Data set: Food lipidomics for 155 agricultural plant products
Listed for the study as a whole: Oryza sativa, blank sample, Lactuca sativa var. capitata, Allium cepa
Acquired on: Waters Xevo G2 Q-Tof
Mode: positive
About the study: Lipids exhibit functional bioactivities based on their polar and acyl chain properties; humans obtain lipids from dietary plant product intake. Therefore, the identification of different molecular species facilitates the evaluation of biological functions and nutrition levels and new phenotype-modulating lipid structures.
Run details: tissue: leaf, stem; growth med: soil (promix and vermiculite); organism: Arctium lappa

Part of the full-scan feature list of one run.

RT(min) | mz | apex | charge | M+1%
9.44 | 1351.289 | 4.0e2 | - | -
9.44 | 719.460 | 2.9e2 | - | -
9.45 | 710.676 | 5.5e2 | - | -
9.45 | 684.678 | 4.0e2 | - | -
9.46 | 1356.299 | 4.5e2 | - | -
9.46 | 838.798 | 3.6e2 | - | -
9.46 | 930.849 | 3.6e2 | 1 | 62
9.46 | 697.471 | 3.2e2 | - | -
9.47 | 1373.267 | 1.2e3 | - | -
9.47 | 830.795 | 1.1e3 | - | -
9.47 | 691.523 | 6.3e2 | - | -
9.47 | 536.440 | 4.9e2 | - | -
9.47 | 338.340 | 3.6e2 | - | -
9.47 | 695.441 | 3.6e2 | - | -
9.48 | 736.695 | 8.7e2 | - | -
9.48 | 169.130 | 5.7e2 | - | -
9.48 | 692.504 | 4.5e2 | - | -
9.49 | 562.529 | 5.6e2 | - | -
9.49 | 392.282 | 5.4e2 | - | -
9.49 | 167.035 | 2.9e2 | - | -
9.50 | 708.675 | 9.1e2 | - | -
9.50 | 857.809 | 4.0e2 | - | -
9.50 | 155.119 | 3.3e2 | - | -
9.50 | 395.367 | 3.2e2 | - | -
9.51 | 831.802 | 8.2e2 | - | -
9.51 | 734.678 | 6.2e2 | - | -
9.51 | 1332.265 | 4.4e2 | - | -
9.51 | 427.382 | 3.6e2 | - | -
9.51 | 199.166 | 2.8e2 | - | -
9.53 | 149.021 | 5.9e2 | - | -
9.53 | 149.925 | 4.2e2 | - | -
9.53 | 859.805 | 1.4e3 | 1 | 74
9.53 | 1426.398 | 8.0e2 | 1 | 45
9.53 | 758.571 | 6.7e2 | - | -
9.53 | 562.541 | 2.8e2 | - | -
9.53 | 1427.367 | 4.9e2 | - | -
9.53 | 713.499 | 4.7e2 | - | -
9.53 | 831.791 | 4.7e2 | - | -
9.53 | 907.643 | 3.3e2 | - | -
9.54 | 149.932 | 8.1e2 | - | -
9.54 | 1424.382 | 4.7e2 | - | -
9.54 | 856.822 | 3.9e2 | - | -
9.54 | 338.346 | 2.9e2 | - | -
9.54 | 190.962 | 6.0e2 | - | -
9.54 | 547.505 | 4.4e2 | - | -
9.54 | 1425.365 | 4.0e2 | - | -
9.54 | 392.297 | 3.8e2 | - | -
9.54 | 151.124 | 3.0e2 | - | -
9.55 | 188.959 | 1.2e3 | - | -
9.55 | 1428.383 | 6.4e2 | - | -
9.55 | 1347.286 | 6.1e2 | - | -
9.55 | 720.728 | 5.2e2 | - | -
9.55 | 167.034 | 3.9e2 | - | -
9.55 | 547.518 | 7.4e2 | - | -
9.55 | 1425.399 | 6.7e2 | - | -
9.55 | 327.300 | 3.1e2 | - | -
9.56 | 716.516 | 4.6e2 | - | -
9.56 | 183.150 | 3.6e2 | - | -
9.56 | 694.649 | 3.5e2 | - | -
9.57 | 714.508 | 1.1e3 | - | -
9.57 | 871.596 | 6.1e2 | - | -
9.57 | 782.567 | 4.3e2 | - | -
9.57 | 241.205 | 3.0e2 | - | -
9.57 | 575.495 | 3.0e2 | - | -
9.57 | 691.535 | 3.0e2 | - | -
9.57 | 536.438 | 8.8e2 | 1 | 52
9.57 | 820.782 | 6.9e2 | - | -
9.57 | 1008.895 | 3.3e2 | - | -
9.57 | 1049.921 | 4.2e2 | 1 | 63
9.58 | 719.733 | 8.1e2 | - | -
9.58 | 734.676 | 5.5e2 | 1 | 52
9.58 | 860.805 | 5.2e2 | - | -
9.58 | 720.719 | 4.8e2 | - | -
9.58 | 893.546 | 4.6e2 | - | -
9.58 | 118.088 | 3.0e2 | - | -
9.58 | 1427.430 | 3.0e2 | - | -
9.58 | 723.666 | 2.9e2 | - | -
9.58 | 170.130 | 8.8e2 | - | -
9.58 | 691.499 | 5.8e2 | - | -
9.58 | 139.124 | 3.5e2 | - | -
9.59 | 149.021 | 7.2e2 | - | -
9.59 | 758.561 | 5.0e2 | - | -
9.59 | 1429.392 | 3.1e2 | - | -
9.59 | 149.930 | 9.4e2 | - | -
9.59 | 1008.924 | 5.4e2 | - | -
9.59 | 688.483 | 3.5e2 | - | -
9.60 | 190.959 | 7.6e2 | - | -
9.60 | 736.689 | 5.7e2 | - | -
9.60 | 673.479 | 3.1e2 | - | -
9.60 | 715.512 | 5.3e2 | - | -
9.60 | 1047.878 | 5.2e2 | - | -
9.61 | 712.497 | 7.2e2 | - | -
9.61 | 957.871 | 3.0e2 | - | -
9.61 | 147.935 | 7.5e2 | - | -
9.61 | 129.104 | 4.4e2 | - | -
9.61 | 1077.939 | 3.5e2 | - | -
9.62 | 901.874 | 3.7e2 | 1 | 90
9.62 | 956.875 | 6.2e2 | - | -
9.62 | 716.506 | 5.1e2 | - | -
9.62 | 1376.268 | 4.6e2 | - | -
9.62 | 1050.935 | 3.7e2 | - | -
9.62 | 957.853 | 3.6e2 | - | -
9.62 | 537.437 | 3.6e2 | - | -
9.62 | 392.293 | 3.2e2 | - | -
9.63 | 872.579 | 8.3e2 | - | -
9.63 | 1097.766 | 6.7e2 | - | -
9.63 | 688.704 | 4.3e2 | - | -
9.63 | 1095.765 | 4.1e2 | - | -
9.63 | 894.539 | 3.8e2 | - | -
9.63 | 691.513 | 5.0e2 | 1 | 57
9.63 | 171.146 | 3.5e2 | - | -
9.64 | 720.738 | 4.3e2 | - | -
9.64 | 710.681 | 6.8e2 | - | -
9.64 | 125.109 | 3.8e2 | - | -
9.64 | 695.464 | 3.6e2 | - | -
9.64 | 898.833 | 3.3e2 | - | -
9.64 | 171.151 | 3.1e2 | - | -
9.65 | 1047.930 | 1.2e3 | - | -
9.65 | 147.931 | 9.2e2 | - | -
9.65 | 392.287 | 7.4e2 | - | -
9.65 | 1095.742 | 3.6e2 | - | -
9.65 | 737.690 | 3.4e2 | - | -
9.65 | 715.525 | 2.9e2 | - | -
9.65 | 1048.922 | 1.3e3 | - | -
9.65 | 690.520 | 9.0e2 | - | -
9.65 | 1033.902 | 5.3e2 | - | -
9.65 | 1076.923 | 3.3e2 | - | -
9.66 | 882.828 | 9.1e2 | 1 | 68
9.66 | 167.035 | 4.6e2 | - | -
9.66 | 1034.928 | 4.2e2 | - | -
9.66 | 712.514 | 4.0e2 | - | -
9.67 | 688.491 | 3.5e2 | - | -
9.67 | 873.571 | 3.4e2 | - | -
9.67 | 575.508 | 3.0e2 | - | -
9.68 | 749.609 | 4.8e2 | - | -
9.69 | 884.842 | 3.4e2 | - | -
9.70 | 536.439 | 9.9e2 | 1 | 40
9.70 | 1100.936 | 5.2e2 | - | -
9.70 | 128.111 | 3.8e2 | - | -
9.70 | 169.138 | 3.2e2 | - | -
9.70 | 495.467 | 3.0e2 | - | -
9.71 | 690.495 | 1.3e3 | - | -
9.71 | 1064.921 | 9.2e2 | - | -
9.71 | 1090.923 | 7.6e2 | 1 | 67
9.71 | 1035.911 | 4.7e2 | - | -
9.71 | 1076.882 | 4.2e2 | - | -
9.71 | 716.521 | 4.0e2 | - | -
9.71 | 1004.861 | 3.7e2 | - | -
9.71 | 1003.828 | 3.7e2 | - | -
9.72 | 871.576 | 1.4e3 | - | -
9.72 | 893.543 | 7.9e2 | 1 | 76
9.72 | 171.134 | 5.3e2 | - | -
9.72 | 907.521 | 3.9e2 | - | -
9.72 | 1034.893 | 3.6e2 | - | -
9.73 | 1025.825 | 1.4e3 | - | -
9.73 | 1390.289 | 3.7e2 | - | -
9.73 | 780.565 | 3.2e2 | - | -
9.73 | 1094.909 | 3.0e2 | - | -
9.74 | 1150.992 | 4.6e2 | 1 | 71
9.74 | 695.465 | 4.4e2 | 1 | 39
9.74 | 1050.937 | 3.7e2 | - | -
9.75 | 170.129 | 1.0e3 | - | -
9.75 | 1112.745 | 9.4e2 | - | -
9.75 | 1136.960 | 7.1e2 | 1 | 101
9.75 | 1087.921 | 6.5e2 | - | -
9.75 | 909.817 | 5.1e2 | 1 | 92
9.76 | 392.294 | 3.9e2 | - | -
9.77 | 167.033 | 5.0e2 | - | -
9.77 | 691.517 | 4.2e2 | - | -
9.78 | 1026.821 | 6.0e2 | - | -
9.80 | 872.587 | 8.8e2 | - | -
9.81 | 169.133 | 7.0e2 | - | -
9.81 | 894.550 | 4.4e2 | - | -
9.81 | 873.575 | 3.2e2 | - | -
9.82 | 207.159 | 4.9e2 | - | -
9.83 | 621.647 | 2.9e2 | - | -
9.84 | 149.024 | 7.1e2 | - | -
9.84 | 713.482 | 3.5e2 | - | -
9.84 | 713.970 | 3.1e2 | - | -
9.84 | 188.959 | 1.0e3 | - | -
9.84 | 712.500 | 7.7e2 | - | -
9.84 | 771.748 | 6.4e2 | - | -
9.84 | 392.284 | 3.6e2 | - | -
9.84 | 770.758 | 2.9e2 | - | -
9.85 | 1063.933 | 7.7e2 | - | -
9.85 | 715.484 | 2.9e2 | - | -
9.85 | 893.544 | 6.1e2 | - | -
9.85 | 872.575 | 5.9e2 | - | -
9.85 | 715.517 | 5.4e2 | - | -
9.85 | 129.103 | 4.3e2 | - | -
9.86 | 832.829 | 3.3e2 | - | -
9.86 | 169.137 | 4.8e2 | - | -
9.86 | 1023.889 | 4.1e2 | - | -
9.86 | 1109.783 | 3.8e2 | - | -
9.87 | 170.128 | 9.3e2 | - | -
9.87 | 871.560 | 9.1e2 | - | -
9.87 | 171.147 | 6.0e2 | - | -
9.87 | 783.563 | 4.3e2 | 1 | 56
9.87 | 449.337 | 3.8e2 | - | -
9.87 | 932.880 | 3.1e2 | - | -
